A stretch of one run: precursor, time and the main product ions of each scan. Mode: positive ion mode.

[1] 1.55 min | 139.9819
(56.9649,4);
(74.0962,4);
(80.9448,9);
(95.0488,4);
(95.0853,3);
(97.0646,4);
(98.9551,5);
(112.0390,4);
(115.9697,4);
(116.9658,100);
(117.9657,5);
(121.0280,5);
(122.0597,3);
(139.9817,65)

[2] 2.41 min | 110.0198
(67.0542,8);
(77.9985,7);
(81.0696,4);
(82.0649,3);
(87.0038,100);
(96.0091,12)

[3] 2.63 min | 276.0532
(121.0644,4);
(151.0724,9);
(163.0721,7);
(183.0321,5);
(201.0427,10);
(201.0900,4);
(203.0697,11);
(209.0477,9);
(211.0272,9);
(229.0369,4);
(229.0849,4);
(231.0646,22);
(233.0800,5);
(235.0265,8);
(253.0376,100);
(254.0405,6);
(257.0803,18);
(258.0840,5);
(259.0591,18);
(271.0481,72);
(272.0518,4);
(276.0538,11)

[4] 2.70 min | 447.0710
(55.9345,3);
(95.0488,3);
(134.0721,7);
(142.9784,4);
(168.9945,5);
(197.0803,3);
(207.9810,5);
(225.9911,5);
(227.0210,6);
(250.9994,5);
(253.0376,5);
(263.9708,3);
(268.0022,9);
(269.0098,100);
(270.0139,9);
(271.0470,4);
(286.0113,7);
(287.0199,33);
(292.0253,8);
(377.0667,15);
(387.0490,6);
(447.0712,45)

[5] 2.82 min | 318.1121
(102.0910,4);
(116.1068,4);
(117.1103,3);
(151.0728,3);
(163.0721,16);
(165.0880,8);
(167.1063,3);
(195.0984,13);
(225.1085,4);
(236.0589,3);
(253.0375,18);
(254.0411,3);
(254.0693,12);
(271.0480,14);
(272.0796,100);
(273.0831,7);
(278.0490,3);
(290.0901,34);
(295.0954,12)

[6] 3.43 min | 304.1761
(69.0334,3);
(113.0594,100);
(114.0627,4);
(163.0722,7);
(165.0883,4);
(181.0827,5);
(195.0986,4);
(209.1281,6);
(276.1699,13);
(288.0861,8);
(289.0927,4)

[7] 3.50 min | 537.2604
(173.0540,4);
(205.0803,40);
(217.0801,11);
(237.1064,15);
(249.1065,91);
(250.1089,5);
(261.1063,78);
(262.1088,5);
(281.1323,10);
(293.1324,48);
(294.1350,3);
(323.1434,7);
(325.1584,25);
(337.1583,54);
(338.1613,3);
(475.2233,100);
(476.2255,11);
(507.2498,29);
(508.2538,3)

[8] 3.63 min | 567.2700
(173.0540,4);
(205.0802,9);
(217.0801,15);
(249.1063,100);
(250.1090,5);
(261.1064,20);
(281.1324,13);
(291.1169,4);
(293.1323,14);
(325.1583,7);
(337.1584,37);
(338.1614,3);
(367.1680,4);
(369.1840,3);
(443.1972,11);
(475.2233,36);
(476.2255,4);
(505.2336,6);
(507.2493,31);
(508.2527,4);
(519.2503,5);
(537.2600,5)

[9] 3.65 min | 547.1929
(163.0727,1);
(174.0645,1);
(185.0566,1);
(201.0519,1);
(202.0594,17);
(203.0659,2);
(215.0671,7);
(216.0741,2);
(227.0673,1);
(231.0626,1);
(245.0767,2);
(246.0856,3);
(247.0925,2);
(337.1040,1);
(351.1200,3);
(367.1130,3);
(547.1923,100)

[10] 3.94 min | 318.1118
(123.1167,4);
(137.0594,7);
(151.0388,6);
(151.0734,4);
(163.0723,33);
(164.0753,4);
(165.0659,5);
(167.0699,8);
(177.0543,4);
(177.0883,4);
(178.0576,4);
(181.0831,6);
(195.0981,9);
(225.1089,11);
(229.0743,4);
(254.0690,11);
(272.0797,100);
(273.0841,7);
(276.9947,6);
(277.0861,4);
(290.0900,29);
(295.0951,17)

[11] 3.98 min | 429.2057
(159.0522,3);
(161.1322,4);
(170.1170,9);
(177.0543,4);
(182.1171,8);
(214.1067,34);
(216.1225,3);
(337.1583,100);
(338.1615,10);
(340.2263,4);
(358.2354,4);
(367.1681,7);
(394.2720,4);
(412.2832,21)

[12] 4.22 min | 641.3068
(173.0540,23);
(217.0804,20);
(249.1063,39);
(261.1055,29);
(279.1176,5);
(281.1320,4);
(293.1323,43);
(323.1419,10);
(325.1585,21);
(337.1584,100);
(338.1614,7);
(367.1697,11);
(369.1845,76);
(487.2216,16);
(519.2495,65);
(520.2525,13);
(531.2488,19);
(549.2610,19);
(551.2772,30);
(563.2745,26);
(564.2743,6);
(581.2861,20)

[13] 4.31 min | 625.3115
(177.0878,6);
(207.0984,9);
(217.0802,32);
(249.1064,76);
(250.1097,5);
(261.1064,24);
(279.1167,9);
(293.1323,17);
(325.1587,4);
(337.1584,100);
(338.1616,8);
(367.1687,30);
(369.1844,33);
(399.1947,14);
(413.2097,4);
(531.2498,10);
(563.2751,71);
(564.2775,11);
(595.3018,23);
(596.3048,4);
(625.3097,11)

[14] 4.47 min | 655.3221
(177.0875,5);
(187.0695,6);
(207.0983,10);
(217.0802,54);
(249.1063,37);
(261.1064,21);
(279.1167,9);
(293.1325,26);
(325.1584,6);
(337.1583,63);
(338.1613,5);
(367.1687,27);
(369.1843,19);
(399.1947,15);
(413.2112,6);
(531.2496,30);
(532.2523,4);
(563.2750,100);
(564.2770,15);
(593.2853,16);
(595.3020,12);
(625.3107,9)

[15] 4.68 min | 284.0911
(119.0490,6);
(147.0437,100);
(148.0471,5);
(177.0879,92);
(178.0920,10);
(207.0985,12);
(242.0755,3)

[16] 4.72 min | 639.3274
(165.0880,7);
(177.0880,8);
(195.0985,5);
(207.0984,8);
(217.0803,2);
(249.1065,11);
(261.1066,6);
(281.1325,3);
(283.1512,2);
(293.1325,17);
(310.1474,4);
(325.1588,5);
(337.1585,30);
(338.1620,2);
(367.1683,2);
(369.1845,12);
(381.1852,5);
(413.2104,9);
(534.2496,5);
(575.2754,3);
(607.3012,6);
(639.3274,100)

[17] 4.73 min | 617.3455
(163.0723,12);
(165.0879,84);
(177.0878,100);
(178.0907,4);
(195.0985,85);
(207.0984,93);
(208.1015,5);
(239.1246,9);
(253.1403,8);
(269.1358,3);
(271.1503,4);
(283.1507,36);
(284.1530,4);
(301.1611,11);
(377.2131,3)

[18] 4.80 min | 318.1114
(58.0658,44);
(70.0651,3);
(167.1070,3);
(175.0385,8);
(224.1639,5);
(236.0564,4);
(254.0687,11);
(272.0799,97);
(273.0829,7);
(277.0850,5);
(287.0179,100);
(290.0904,30);
(295.0956,22);
(298.1434,3);
(305.0281,25);
(313.1068,3);
(318.1091,5)

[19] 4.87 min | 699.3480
(163.0721,7);
(177.0879,9);
(207.0983,12);
(217.0799,3);
(261.1064,48);
(293.1324,48);
(325.1586,12);
(337.1583,100);
(338.1606,7);
(369.1843,10);
(413.2113,9);
(575.2752,49);
(576.2779,7);
(607.3016,73);
(608.3036,10);
(637.3124,5);
(639.3271,15);
(651.3272,21);
(652.3300,3);
(669.3388,4)

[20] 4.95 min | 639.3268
(177.0878,5);
(207.0983,4);
(217.0803,3);
(261.1060,5);
(293.1324,48);
(294.1349,3);
(325.1583,60);
(326.1610,4);
(337.1583,100);
(338.1609,9);
(639.3270,31)

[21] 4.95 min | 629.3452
(177.0878,99);
(178.0918,3);
(207.0983,100);
(208.1016,5);
(253.1400,6);
(269.1349,6);
(283.1504,64);
(284.1532,5);
(301.1608,18)

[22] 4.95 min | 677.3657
(163.0721,57);
(165.0881,5);
(177.0877,84);
(178.0913,5);
(195.0983,12);
(207.0983,100);
(208.1013,7);
(209.1149,4);
(223.1296,5);
(225.1087,29);
(237.1090,5);
(239.1246,19);
(253.1400,14);
(269.1347,10);
(283.1504,38);
(301.1617,13);
(315.1798,3);
(377.2131,4)

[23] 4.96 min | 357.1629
(62.0601,4);
(81.0695,6);
(95.0851,4);
(121.1006,5);
(163.0723,17);
(165.0878,100);
(166.0902,4);
(177.0878,40);
(195.0984,28);
(207.0984,14);
(214.1067,10);
(357.1653,4)

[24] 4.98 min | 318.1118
(163.0726,3);
(236.0573,4);
(254.0686,11);
(272.0797,100);
(273.0826,6);
(277.0865,5);
(287.0175,26);
(290.0902,33);
(295.0952,24);
(305.0285,7);
(313.1058,3);
(318.1118,4)

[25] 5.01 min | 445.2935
(85.0646,21);
(95.0488,18);
(97.0646,27);
(109.1011,18);
(113.0594,26);
(121.1008,21);
(133.1008,37);
(147.1165,19);
(157.1010,21);
(159.1163,21);
(161.1323,19);
(214.1071,48);
(253.1946,55);
(267.1736,78);
(271.2049,91);
(285.1840,100);
(297.2202,29);
(391.2614,26);
(409.2722,63);
(410.2746,17);
(427.2832,50);
(445.2963,100)

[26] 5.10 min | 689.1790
(177.0878,13);
(207.0983,13);
(283.1510,4);
(337.1583,100);
(338.1610,8);
(367.1687,5);
(627.1422,6);
(659.1694,22)

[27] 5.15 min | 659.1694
(163.0717,12);
(177.0878,100);
(207.0982,96);
(239.1247,6);
(253.1393,10);
(283.1501,38);
(301.1606,9);
(337.1584,79);
(338.1615,6);
(627.1432,4);
(659.1683,27)

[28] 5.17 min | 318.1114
(236.0571,3);
(254.0689,11);
(272.0797,100);
(273.0834,7);
(277.0856,5);
(287.0179,15);
(290.0901,32);
(295.0955,29);
(305.0275,4);
(313.1061,3);
(318.1118,5)

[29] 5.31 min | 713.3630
(177.0877,16);
(207.0982,18);
(261.1063,11);
(293.1324,5);
(305.1319,3);
(337.1582,91);
(338.1612,7);
(369.1842,36);
(381.1834,3);
(413.2103,16);
(651.3269,100);
(652.3291,18);
(683.3519,15)

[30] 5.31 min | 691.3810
(163.0721,19);
(177.0877,86);
(178.0918,3);
(207.0982,100);
(208.1016,5);
(237.1085,4);
(239.1243,12);
(253.1399,12);
(269.1348,8);
(283.1504,46);
(284.1535,4);
(301.1607,12);
(329.1921,3);
(377.2130,6);
(597.3191,5)

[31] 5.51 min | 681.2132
(163.0722,38);
(177.0878,100);
(178.0917,4);
(207.0983,66);
(208.1017,3);
(239.1243,5);
(241.0047,8);
(253.1399,8);
(274.9980,5);
(283.1505,16);
(286.9973,8);
(301.1615,3);
(317.0078,24);
(347.0185,6);
(541.1099,8);
(634.3362,8)

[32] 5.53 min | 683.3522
(163.0721,6);
(177.0878,18);
(207.0983,10);
(319.0049,3);
(337.1583,100);
(338.1611,7);
(369.1843,18);
(616.3654,11);
(683.3519,13)

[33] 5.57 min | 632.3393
(177.0878,5);
(178.0902,2);
(207.0982,5);
(208.1006,2);
(209.1048,1);
(283.1490,3);
(284.1537,2);
(285.1559,1);
(301.1602,1);
(361.2261,1);
(603.3882,1);
(632.3342,100)

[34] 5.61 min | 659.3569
(163.0720,4);
(177.0878,88);
(178.0918,4);
(207.0984,100);
(208.1019,4);
(253.1400,9);
(269.1349,5);
(283.1505,49);
(284.1536,4);
(301.1610,14)

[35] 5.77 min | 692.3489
(177.0878,9);
(207.0982,10);
(283.1505,3);
(340.1530,10);
(490.2651,7);
(508.2712,6);
(604.3369,5);
(646.3460,100);
(647.3489,20)

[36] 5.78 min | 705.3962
(177.0878,100);
(178.0919,4);
(207.0983,93);
(208.1016,5);
(253.1400,5);
(283.1504,39);
(284.1526,3);
(301.1609,8);
(377.2130,4)

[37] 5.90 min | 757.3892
(177.0879,41);
(184.0730,11);
(207.0982,32);
(221.1141,8);
(253.1408,3);
(305.1331,11);
(310.1479,8);
(337.1584,51);
(337.1964,3);
(340.1577,3);
(367.1683,19);
(369.1841,19);
(381.1843,13);
(383.1991,7);
(399.1938,9);
(413.2120,14);
(443.2208,6);
(590.2737,6);
(695.3511,17);
(725.3674,3);
(727.3800,10);
(757.3887,100)

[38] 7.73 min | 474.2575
(62.9818,7);
(77.9685,2);
(171.9975,2);
(173.0054,4);
(190.0833,6);
(214.0809,3);
(229.0678,21);
(230.0711,1);
(241.0678,5);
(268.1274,2);
(273.0576,20);
(274.0617,1);
(323.2568,1);
(402.2000,2);
(403.2079,3);
(404.2158,4);
(430.2311,5);
(432.1743,2);
(433.1775,1);
(456.2470,6);
(457.2488,1);
(474.2573,100)

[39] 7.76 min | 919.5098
(236.0885,26);
(380.2182,28);
(381.2228,3);
(396.1830,3);
(416.1487,4);
(432.2059,3);
(468.2462,5);
(471.2025,4);
(474.2601,3);
(486.2515,6);
(489.2123,4);
(490.2166,5);
(508.2334,17);
(562.2800,4);
(615.2678,4);
(659.3381,3);
(777.3839,3);
(847.4488,13);
(848.4562,6);
(900.4924,5);
(901.4934,7);
(919.5082,100)

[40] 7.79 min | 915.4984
(287.0290,37);
(410.1228,28);
(412.1439,44);
(412.2829,24);
(413.1494,61);
(414.1592,57);
(415.1630,28);
(428.1364,32);
(432.1664,22);
(453.1750,21);
(455.1817,21);
(466.1929,21);
(468.2035,78);
(484.2104,28);
(485.2175,26);
(486.2140,79);
(509.2292,21);
(843.4444,31);
(879.4805,35);
(897.4890,100);
(898.4940,35);
(915.4974,23)

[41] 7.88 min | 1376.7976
(229.0679,6);
(273.0576,7);
(456.2470,4);
(474.2574,100);
(475.2604,11);
(925.5250,14);
(926.5258,3)

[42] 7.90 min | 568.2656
(287.0289,99);
(296.0655,22);
(382.1288,18);
(397.1140,11);
(398.1238,11);
(399.1317,14);
(410.1225,14);
(412.1401,25);
(413.1478,56);
(414.1546,27);
(415.1634,100);
(416.1706,22);
(428.1340,20);
(447.1530,11);
(448.2002,25);
(451.1487,10);
(456.1909,32);
(486.2125,59);
(504.2234,46);
(509.2284,11);
(522.2327,11);
(527.2397,51)

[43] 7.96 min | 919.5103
(236.0885,17);
(380.2184,20);
(381.2206,2);
(415.1445,2);
(416.1513,3);
(417.1524,3);
(468.2399,3);
(470.2010,2);
(471.2048,3);
(472.2015,2);
(486.2533,3);
(489.2118,2);
(490.2236,3);
(508.2333,12);
(643.3036,2);
(659.3283,3);
(847.4491,10);
(848.4493,4);
(849.4655,2);
(900.4871,7);
(901.4894,9);
(919.5080,100)

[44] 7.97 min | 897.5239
(286.0961,5);
(394.1681,6);
(396.1837,17);
(410.1638,5);
(414.1953,14);
(432.2048,27);
(437.2107,5);
(450.2202,22);
(455.2216,11);
(468.2415,52);
(469.2498,6);
(486.2519,100);
(487.2564,15);
(491.2565,7);
(504.2628,31);
(509.2677,49);
(510.2727,8);
(527.2809,5);
(681.3378,7);
(879.5145,41);
(880.5184,13);
(897.5193,41)

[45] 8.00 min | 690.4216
(86.0961,10);
(124.9995,3);
(184.0729,100);
(336.1774,5);
(350.1925,9);
(690.4260,54)

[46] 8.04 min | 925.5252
(229.0678,12);
(241.0676,3);
(273.0575,12);
(430.2307,3);
(456.2471,5);
(474.2572,100);
(475.2604,15)

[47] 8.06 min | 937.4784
(236.0887,37);
(294.0239,3);
(309.0108,26);
(348.0705,4);
(350.0367,5);
(380.2181,25);
(381.2219,4);
(433.1125,4);
(434.2650,10);
(435.1301,30);
(436.1335,7);
(437.1454,34);
(438.1506,6);
(466.1844,6);
(476.1572,5);
(478.1734,6);
(491.1917,6);
(509.2030,19);
(510.2057,4);
(526.2054,7);
(919.4675,4);
(937.4811,100)

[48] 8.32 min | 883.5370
(400.2050,14);
(402.2205,8);
(418.2155,16);
(419.1729,7);
(433.1893,7);
(447.2056,5);
(454.2517,26);
(472.2624,100);
(473.2659,16);
(522.2295,6);
(526.3105,8);
(579.2987,28);
(580.3033,6);
(593.3143,11);
(607.3298,5);
(649.3393,7);
(651.3566,7);
(739.4229,23);
(740.4254,8);
(811.4799,57);
(812.4836,20);
(883.5377,93)

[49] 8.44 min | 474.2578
(62.9818,7);
(77.9686,2);
(171.9976,2);
(173.0055,4);
(190.0834,6);
(198.9849,1);
(214.0809,3);
(229.0680,21);
(230.0714,1);
(241.0678,7);
(268.1277,2);
(273.0577,19);
(274.0612,1);
(402.1999,1);
(403.2076,3);
(404.2157,3);
(430.2311,5);
(432.1743,4);
(433.1779,2);
(456.2472,6);
(457.2510,1);
(474.2577,100)

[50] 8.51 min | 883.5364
(400.2047,15);
(402.2209,8);
(418.2152,15);
(419.1737,7);
(433.1892,7);
(447.2053,5);
(454.2519,27);
(472.2624,100);
(473.2664,18);
(522.2280,7);
(526.3097,10);
(579.2985,29);
(580.3024,6);
(593.3150,12);
(607.3304,6);
(649.3397,7);
(651.3552,7);
(739.4226,24);
(740.4259,8);
(811.4801,54);
(812.4832,21);
(883.5373,98)

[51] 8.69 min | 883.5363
(400.2047,14);
(402.2204,8);
(416.1970,5);
(418.2154,15);
(419.1736,7);
(433.1904,6);
(447.2053,5);
(454.2519,27);
(472.2624,95);
(473.2666,14);
(522.2291,6);
(526.3104,8);
(579.2988,27);
(580.3025,6);
(593.3154,10);
(649.3395,6);
(651.3560,6);
(739.4227,22);
(740.4263,7);
(811.4803,55);
(812.4840,19);
(883.5389,100)

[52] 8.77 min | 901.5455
(81.0697,5);
(184.0729,13);
(400.2060,7);
(418.2152,7);
(419.1734,6);
(454.2518,17);
(472.2081,5);
(472.2631,67);
(473.2704,8);
(526.3087,8);
(579.2989,22);
(580.3076,4);
(593.3130,7);
(649.3395,5);
(651.3502,5);
(739.4208,17);
(740.4267,5);
(811.4818,44);
(812.4836,15);
(883.5377,100);
(884.5413,36);
(901.5447,7)

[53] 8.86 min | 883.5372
(400.2049,14);
(402.2206,9);
(418.2154,16);
(419.1737,6);
(433.1897,7);
(454.2517,27);
(472.2623,100);
(473.2664,16);
(522.2285,6);
(526.3095,9);
(579.2989,29);
(580.3018,7);
(593.3148,10);
(607.3311,6);
(649.3398,7);
(651.3560,7);
(739.4227,25);
(740.4255,8);
(811.4800,58);
(812.4833,21);
(865.5247,5);
(883.5370,97)

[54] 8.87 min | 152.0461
(78.9985,5);
(88.0040,50);
(89.0017,13);
(97.0093,27);
(98.0070,6);
(100.0140,8);
(110.0598,14);
(111.0199,100);
(112.0176,26);
(115.9637,11);
(117.9592,3);
(133.9743,7);
(138.9798,6)

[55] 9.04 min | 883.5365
(400.2046,14);
(402.2207,8);
(418.2151,14);
(419.1740,6);
(433.1901,7);
(454.2519,25);
(472.2622,95);
(473.2661,15);
(522.2288,6);
(526.3096,8);
(579.2986,28);
(580.3019,6);
(593.3144,11);
(607.3298,5);
(649.3398,7);
(651.3553,6);
(739.4225,24);
(740.4260,7);
(811.4800,55);
(812.4833,18);
(865.5269,5);
(883.5370,100)

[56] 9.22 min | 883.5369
(400.2047,16);
(402.2204,9);
(418.2154,16);
(419.1741,7);
(433.1900,7);
(447.2052,5);
(454.2517,26);
(472.2623,97);
(473.2665,16);
(522.2285,6);
(526.3098,9);
(579.2989,28);
(580.3027,7);
(593.3147,11);
(607.3301,6);
(649.3393,6);
(651.3557,6);
(739.4225,25);
(740.4261,9);
(811.4800,56);
(812.4837,20);
(883.5369,100)

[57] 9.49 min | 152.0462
(78.9985,5);
(88.0040,56);
(89.0016,14);
(97.0093,28);
(98.0069,8);
(100.0139,8);
(110.0597,6);
(111.0199,100);
(112.0175,26);
(115.9637,14);
(117.9592,3);
(133.9742,8);
(138.9796,7)

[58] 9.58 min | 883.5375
(184.0729,6);
(400.2047,12);
(402.2206,7);
(418.2153,14);
(419.1738,6);
(433.1899,6);
(454.2520,21);
(472.2623,87);
(473.2660,13);
(522.2289,5);
(526.3098,7);
(579.2988,26);
(580.3020,5);
(593.3147,9);
(649.3401,6);
(651.3549,6);
(739.4222,21);
(740.4269,7);
(811.4798,54);
(812.4841,18);
(865.5277,5);
(883.5367,100)

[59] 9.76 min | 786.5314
(86.0962,10);
(124.9995,5);
(184.0728,100);
(185.0764,14);
(315.0854,3);
(333.0959,4);
(445.2207,4)

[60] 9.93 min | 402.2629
(67.0542,18);
(81.0697,20);
(95.0853,72);
(109.1009,86);
(145.1007,17);
(147.1165,18);
(149.1321,17);
(156.1016,62);
(168.1017,24);
(170.1171,100);
(182.1172,20);
(187.1473,20);
(196.1333,21);
(198.1125,19);
(200.0912,87);
(202.1676,19);
(205.1586,32);
(214.1070,36);
(366.2415,23);
(383.2802,18);
(384.2511,88);
(384.2898,28)

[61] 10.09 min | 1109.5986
(412.1559,62);
(421.1413,12);
(430.1661,29);
(438.1421,22);
(440.1884,15);
(442.2018,10);
(453.1830,12);
(465.1303,90);
(483.2047,28);
(484.2126,35);
(501.2163,46);
(502.2215,19);
(525.2409,14);
(607.2459,10);
(609.2584,100);
(610.2614,15);
(637.2913,27);
(680.3085,62);
(823.4297,12);
(841.4398,15);
(894.4799,25);
(912.4915,32)

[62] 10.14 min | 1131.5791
(410.1391,15);
(412.1555,75);
(430.1664,22);
(440.1867,14);
(453.1820,12);
(465.1305,30);
(483.2055,11);
(484.2129,83);
(485.2182,13);
(501.2162,24);
(502.2234,52);
(525.2396,35);
(607.2443,12);
(609.2640,16);
(697.3114,21);
(769.3831,22);
(841.4402,53);
(842.4428,11);
(869.4717,19);
(912.4908,100);
(913.4930,21);
(1131.5780,77)

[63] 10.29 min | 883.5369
(400.2046,14);
(402.2212,8);
(418.2152,16);
(419.1744,6);
(433.1894,7);
(454.2518,26);
(472.2624,94);
(473.2659,14);
(522.2274,5);
(526.3097,8);
(579.2989,27);
(580.3026,6);
(593.3141,13);
(607.3301,6);
(649.3409,7);
(651.3565,7);
(739.4224,24);
(740.4246,6);
(811.4800,56);
(812.4841,18);
(865.5296,6);
(883.5367,100)

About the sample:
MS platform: Q Exactive
Extract: ethyl acetate
Run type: medium control
Time: 3 weeks
Method: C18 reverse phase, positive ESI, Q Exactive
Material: fungal culture extract
Project: Chemical and Genetic Fungal Diversity
Keywords: LCMS, ALTERNARIA
